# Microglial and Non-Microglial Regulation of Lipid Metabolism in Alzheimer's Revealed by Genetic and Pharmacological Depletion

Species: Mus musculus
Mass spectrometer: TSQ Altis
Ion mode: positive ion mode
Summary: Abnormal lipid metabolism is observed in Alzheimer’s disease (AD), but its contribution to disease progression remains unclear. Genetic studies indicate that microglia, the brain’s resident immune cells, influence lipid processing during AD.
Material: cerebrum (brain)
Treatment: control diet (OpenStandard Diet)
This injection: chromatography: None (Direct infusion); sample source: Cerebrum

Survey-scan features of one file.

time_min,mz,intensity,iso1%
6.43,687.8,5.5e5,-
6.43,929.7,4.6e5,-
6.43,861.7,3.7e5,-
6.43,707.2,3.4e5,-
6.43,704.4,2.9e5,-
6.43,866.2,2.7e5,-
6.43,609.3,2.7e5,-
6.43,967.8,2.7e5,-
6.43,705.3,2.4e5,-
6.43,904.8,2.4e5,-
6.44,898.2,3.2e5,-
6.44,857.2,2.6e5,-
6.44,937.1,2.5e5,-
6.44,919.1,2.4e5,-
6.44,918.1,2.3e5,-
6.45,719.6,6.1e5,-
6.45,854.3,5.9e5,-
6.45,897.1,2.4e5,-
6.47,853.8,3.6e5,-
6.47,914.2,2.7e5,-
6.47,845.4,2.4e5,-
6.47,718.0,2.4e5,-
6.47,894.4,2.3e5,-
6.48,949.3,2.3e5,-
6.48,728.3,2.3e5,-
6.49,675.1,3.6e5,-
6.49,665.8,3.1e5,-
6.49,938.2,3.0e5,-
6.49,904.3,2.4e5,-
6.49,677.2,2.2e5,-
6.51,778.9,3.4e5,-
6.51,902.6,3.3e5,-
6.51,729.8,3.0e5,-
6.51,906.9,2.6e5,-
6.51,895.0,2.5e5,-
6.51,880.3,2.3e5,-
6.52,663.6,5.4e5,32
6.52,662.8,2.8e5,-
6.52,912.1,2.3e5,-
6.52,697.6,2.2e5,-
6.53,995.7,4.6e5,-
6.53,999.0,3.1e5,-
6.53,863.6,2.9e5,-
6.53,962.7,2.7e5,-
6.53,972.3,2.6e5,96
6.53,672.6,2.4e5,-
6.55,955.8,2.8e5,-
6.55,659.0,2.7e5,-
6.55,874.5,2.4e5,-
6.55,865.9,2.4e5,-
6.55,875.4,2.2e5,-
6.56,824.3,2.8e5,-
6.56,970.6,2.4e5,-
6.57,716.7,6.8e5,-
6.57,715.8,6.2e5,-
6.57,685.8,2.6e5,-
6.57,976.0,2.5e5,-
6.57,732.2,2.3e5,-
6.59,939.3,2.8e5,-
6.59,961.6,2.6e5,-
6.60,928.7,4.5e5,-
6.60,927.6,3.9e5,-
6.60,940.1,3.2e5,-
6.60,610.3,2.9e5,-
6.60,869.3,2.6e5,-
6.60,968.5,2.5e5,-
6.60,893.5,2.3e5,-
6.61,941.6,7.3e5,-
6.61,856.1,3.3e5,-
6.61,998.5,2.3e5,-
6.63,700.2,6.9e5,-
6.63,888.1,5.4e5,-
6.63,673.5,3.6e5,-
6.63,878.8,2.9e5,-
6.63,956.7,2.9e5,-
6.63,925.9,2.4e5,-
6.64,828.7,9.2e5,-
6.64,986.3,4.4e5,58
6.64,979.2,2.3e5,-
6.65,928.4,3.0e5,-
6.67,858.4,5.0e5,-
6.67,953.9,2.8e5,-
6.67,887.3,2.7e5,-
6.67,923.6,2.6e5,-
6.67,918.7,2.5e5,-
6.68,931.5,2.5e5,-
6.68,947.3,2.3e5,-
6.69,823.1,3.3e5,-
6.69,687.1,2.8e5,-
6.71,720.7,6.1e5,-
6.71,911.7,3.4e5,-
6.71,949.4,2.4e5,-
6.71,891.2,2.4e5,-
6.72,648.5,4.7e5,-
6.72,989.3,3.6e5,-
6.72,964.7,2.6e5,-
6.72,979.7,2.6e5,-
6.72,619.2,2.5e5,-
6.73,967.0,2.6e5,-
6.73,936.0,2.4e5,-
6.73,938.2,2.3e5,-
6.75,872.1,2.5e5,-
6.75,985.0,2.4e5,-
6.75,894.1,2.2e5,-
6.76,888.3,3.6e5,-
6.76,689.7,2.9e5,-
6.76,891.7,2.6e5,-
6.77,610.6,3.3e5,-
6.79,656.6,4.7e5,-
6.79,731.8,3.9e5,-
6.79,877.6,2.9e5,-
6.79,852.2,2.8e5,-
6.79,933.3,2.8e5,-
6.80,948.2,2.5e5,-
6.80,954.9,2.3e5,94
6.81,675.2,3.4e5,-
6.83,720.1,4.3e5,-
6.83,700.8,2.9e5,-
6.83,996.5,2.9e5,-
6.83,991.3,2.8e5,-
6.83,987.9,2.8e5,-
6.84,946.4,2.7e5,-
6.84,616.4,2.3e5,-
6.84,965.1,2.2e5,-
6.85,957.7,5.8e5,-
6.85,672.8,4.4e5,-
6.85,886.3,3.0e5,-
6.85,983.2,2.4e5,-
6.85,908.3,2.3e5,-
6.87,898.0,3.4e5,-
6.87,627.6,2.7e5,-
6.89,617.4,1.2e6,-
6.89,778.9,4.7e5,-
6.89,865.1,3.7e5,-
6.89,699.6,3.2e5,-
6.89,985.9,3.1e5,-
6.91,727.4,3.2e5,-
6.91,960.2,2.5e5,-
6.93,677.5,6.3e5,-
6.95,716.9,2.6e5,-
